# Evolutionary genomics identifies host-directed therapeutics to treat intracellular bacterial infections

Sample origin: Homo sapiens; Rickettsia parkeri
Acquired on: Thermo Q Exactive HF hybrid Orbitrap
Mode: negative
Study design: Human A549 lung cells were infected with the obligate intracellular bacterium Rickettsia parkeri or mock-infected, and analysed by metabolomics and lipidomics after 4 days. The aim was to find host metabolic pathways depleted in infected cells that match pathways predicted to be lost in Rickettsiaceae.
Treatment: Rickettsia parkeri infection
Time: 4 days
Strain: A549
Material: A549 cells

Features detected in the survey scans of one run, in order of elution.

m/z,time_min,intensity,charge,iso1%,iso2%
1506.0895,5.74,7.2e5,1,117,-
353.2002,5.74,2.0e5,-,-,-
903.5976,5.75,1.2e6,1,57,19
1261.8151,5.75,9.8e5,1,83,-
892.6086,5.75,6.8e5,1,52,-
722.1788,5.75,5.6e5,1,40,-
1054.7887,5.75,5.2e5,1,71,-
907.5656,5.75,5.2e5,-,-,-
1532.1063,5.75,4.9e5,1,88,-
1472.0482,5.76,1.5e6,1,93,47
1466.0966,5.76,1.1e6,1,114,63
785.5833,5.76,6.5e5,-,-,-
875.6024,5.76,5.4e5,1,58,-
727.9859,5.76,3.6e5,-,-,-
1235.7986,5.76,3.3e5,-,-,-
1422.0337,5.76,2.6e5,-,-,-
706.3409,5.77,4.3e5,-,-,-
895.6272,5.77,3.1e5,-,-,-
768.3576,5.77,2.7e5,-,-,-
728.5588,5.77,2.7e5,-,-,-
735.5558,5.77,2.4e5,-,-,-
720.3564,5.78,8.9e5,1,31,-
1175.7764,5.78,5.1e5,1,85,-
1492.1095,5.78,2.1e5,-,-,-
329.2487,5.78,1.9e5,-,-,-
1482.0908,5.79,1.3e6,1,99,-
1526.1363,5.79,9.3e5,1,97,42
718.5401,5.79,8.9e5,1,58,-
1536.1546,5.79,3.8e5,1,103,-
1236.8020,5.79,2.9e5,-,-,-
287.9942,5.79,2.4e5,-,-,-
536.3955,5.79,2.0e5,-,-,-
316.1039,5.79,1.9e5,-,-,-
326.1876,5.79,1.7e5,-,-,-
533.4220,5.79,1.7e6,1,37,12
1512.1224,5.79,5.4e5,1,84,32
1498.0670,5.79,3.6e5,1,114,-
798.3690,5.79,3.6e5,-,-,-
304.2364,5.79,3.2e5,-,-,-
701.5158,5.79,3.0e5,-,-,-
1196.9205,5.79,2.6e5,-,-,-
301.7891,5.80,1.1e6,-,-,-
221.1543,5.80,3.0e5,-,-,-
800.3188,5.80,2.6e5,-,-,-
269.2122,5.80,2.3e5,-,-,-
862.5983,5.80,2.0e5,-,-,-
786.3040,5.80,1.9e5,-,-,-
814.5989,5.81,1.2e6,-,-,-
1538.1408,5.81,6.8e5,1,85,61
1222.9347,5.81,3.0e5,1,99,-
509.3767,5.81,2.7e5,-,-,-
1552.1538,5.82,1.3e6,1,92,52
277.2173,5.82,2.6e5,-,-,-
1432.0738,5.82,3.7e5,1,113,-
1548.1413,5.82,2.0e5,-,-,-
813.5479,5.83,3.2e5,-,-,-
881.6121,5.83,2.1e5,-,-,-
1508.1060,5.84,9.0e5,1,105,61
858.3722,5.84,3.4e5,-,-,-
681.5670,5.84,2.5e5,-,-,-
866.5923,5.85,9.3e5,1,45,-
746.5142,5.85,6.8e5,1,41,-
941.6138,5.85,6.5e5,-,-,-
808.5896,5.85,6.5e5,-,-,-
818.1683,5.85,5.8e5,-,-,-
821.5665,5.85,4.0e5,-,-,-
840.6179,5.85,3.1e5,-,-,-
748.1572,5.85,3.0e5,-,-,-
301.7954,5.85,1.4e6,-,-,-
816.5571,5.85,1.1e6,1,61,-
1484.1030,5.85,8.8e5,-,-,-
772.5286,5.85,8.6e5,-,-,-
697.5054,5.85,6.1e5,-,-,-
1486.1129,5.85,4.4e5,-,-,-
765.5281,5.85,4.3e5,-,-,-
746.5633,5.85,3.9e5,-,-,-
683.4902,5.86,2.8e5,-,-,-
765.5863,5.86,2.8e5,-,-,-
1561.1523,5.87,1.0e6,1,98,66
1458.0901,5.87,8.8e5,1,123,62
804.1588,5.87,3.7e5,3,170,-
745.5584,5.88,1.5e6,-,-,-
1485.1075,5.88,8.7e5,-,-,-
776.5523,5.88,7.5e5,-,-,-
819.0290,5.88,4.5e5,-,-,-
892.6041,5.88,4.5e5,-,-,-
787.5439,5.88,3.6e5,-,-,-
839.6019,5.88,2.9e5,-,-,-
822.6050,5.89,8.6e5,-,-,-
540.5004,5.89,3.1e5,-,-,-
754.5397,5.90,1.1e6,-,-,-
1550.1162,5.91,5.1e5,-,-,-
301.7962,5.91,1.1e6,-,-,-
554.5158,5.91,6.1e5,1,43,-
1500.1014,5.91,5.9e5,1,83,-
891.5977,5.91,4.3e5,-,-,-
854.5909,5.92,1.7e6,-,-,-
1278.0347,5.92,1.5e6,1,92,40
770.5708,5.92,1.1e6,-,-,-
1248.0252,5.92,8.8e5,1,94,-
878.6283,5.92,4.3e5,1,69,-
654.5376,5.92,3.2e5,-,-,-
620.5376,5.93,1.0e6,1,29,-
573.4856,5.93,9.5e5,-,-,-
1328.0504,5.93,8.3e5,1,80,53
1263.0444,5.93,7.9e5,1,36,-
1262.0397,5.93,5.9e5,-,-,-
686.2708,5.93,3.4e5,-,-,-
713.2903,5.94,1.4e6,1,34,-
574.4790,5.94,6.8e5,-,-,-
790.5955,5.94,9.5e5,1,47,-
894.6253,5.94,9.2e5,1,53,-
223.0280,5.94,3.3e5,-,-,-
1312.0553,5.94,2.9e5,-,-,-
239.0595,5.94,2.1e5,-,-,-
1526.1164,5.95,6.4e5,1,67,-
621.5198,5.95,3.0e5,-,-,-
926.6121,5.95,2.5e5,-,-,-
851.5927,5.95,2.4e5,-,-,-
912.5970,5.95,2.4e5,-,-,-
570.5106,5.95,2.3e5,-,-,-
771.5720,5.96,5.8e5,-,-,-
880.6094,5.96,5.1e5,-,-,-
1274.0410,5.96,4.1e5,1,85,-
625.5160,5.96,3.3e5,-,-,-
811.5983,5.96,2.6e5,-,-,-
882.6216,5.96,2.4e5,-,-,-
313.0785,5.96,1.8e5,-,-,-
693.3007,5.96,1.8e5,-,-,-
814.5984,5.96,1.7e6,-,-,-
1534.1216,5.96,1.0e6,-,-,-
1304.0497,5.96,8.8e5,1,83,-
1552.1330,5.96,6.5e5,-,-,-
696.3001,5.96,6.0e5,1,40,-
407.3893,5.96,3.0e5,-,-,-
1228.0203,5.96,2.9e5,-,-,-
1286.0400,5.97,1.7e6,1,99,47
359.1533,5.97,2.3e5,-,-,-
1313.0600,5.97,2.3e5,-,-,-
269.2486,5.97,1.9e5,-,-,-
881.6119,5.98,2.5e5,-,-,-
1509.1099,5.98,1.9e5,-,-,-
815.6019,5.99,8.9e5,1,42,18
1535.1251,5.99,8.2e5,1,58,-
1553.1356,5.99,4.6e5,-,-,-
1306.0586,5.99,3.3e5,-,-,-
563.5163,5.99,2.6e5,-,-,-
791.6322,5.99,2.6e5,-,-,-
836.4206,5.99,2.4e5,1,67,-
785.5832,5.99,1.9e5,-,-,-
381.3738,5.99,1.5e6,1,27,-
1254.0347,5.99,6.0e5,1,65,45
822.4048,5.99,2.5e5,-,-,-
339.3265,5.99,2.0e5,-,-,-
566.5157,6.00,5.7e5,1,44,-
808.5989,6.00,2.4e5,-,-,-
581.5370,6.00,2.3e5,-,-,-
792.5795,6.01,4.7e5,1,81,-
824.4197,6.01,3.2e5,1,55,-
762.5445,6.01,2.7e5,-,-,-
800.5591,6.02,6.5e5,-,-,-
460.3466,6.02,5.7e5,1,35,-
876.6144,6.02,5.3e5,1,44,-
638.3325,6.02,4.8e5,1,37,-
572.4323,6.02,3.5e5,-,-,-
862.5987,6.02,2.8e5,1,67,-
1466.0597,6.02,2.1e5,1,114,-
901.6194,6.02,1.8e5,-,-,-
798.3671,6.02,8.0e5,-,-,-
1476.0996,6.02,5.2e5,1,86,40
838.4341,6.02,3.8e5,-,-,-
716.1704,6.03,2.1e5,-,-,-
333.2799,6.03,1.9e5,-,-,-
812.5818,6.04,1.3e6,1,53,-
1502.1162,6.04,1.2e6,1,101,59
686.5132,6.05,1.6e6,1,49,16
784.3517,6.05,6.9e5,1,50,-
1442.0589,6.05,2.9e5,1,112,52
760.5145,6.05,2.3e5,-,-,-
610.4771,6.05,1.9e5,-,-,-
465.3258,6.05,1.8e5,-,-,-
1434.0530,6.05,1.2e6,1,87,37
1528.1300,6.05,6.5e5,1,85,53
624.4922,6.05,3.8e5,-,-,-
799.3711,6.05,3.5e5,-,-,-
416.0219,6.05,2.2e5,-,-,-
796.3879,6.05,2.0e5,-,-,-
917.6139,6.06,1.4e6,1,56,22
852.6128,6.06,1.0e6,-,-,-
605.5272,6.06,4.0e5,1,49,-
1135.7194,6.06,3.3e5,-,-,-
802.5616,6.06,3.2e5,-,-,-
839.6018,6.06,3.1e5,-,-,-
562.5200,6.06,2.9e5,-,-,-
791.6001,6.06,2.7e5,-,-,-
716.8629,6.06,2.5e5,-,-,-
798.5284,6.06,2.2e5,-,-,-
608.5267,6.07,1.2e6,1,42,10
609.4733,6.07,6.2e5,-,-,-
606.4748,6.07,1.9e5,-,-,-
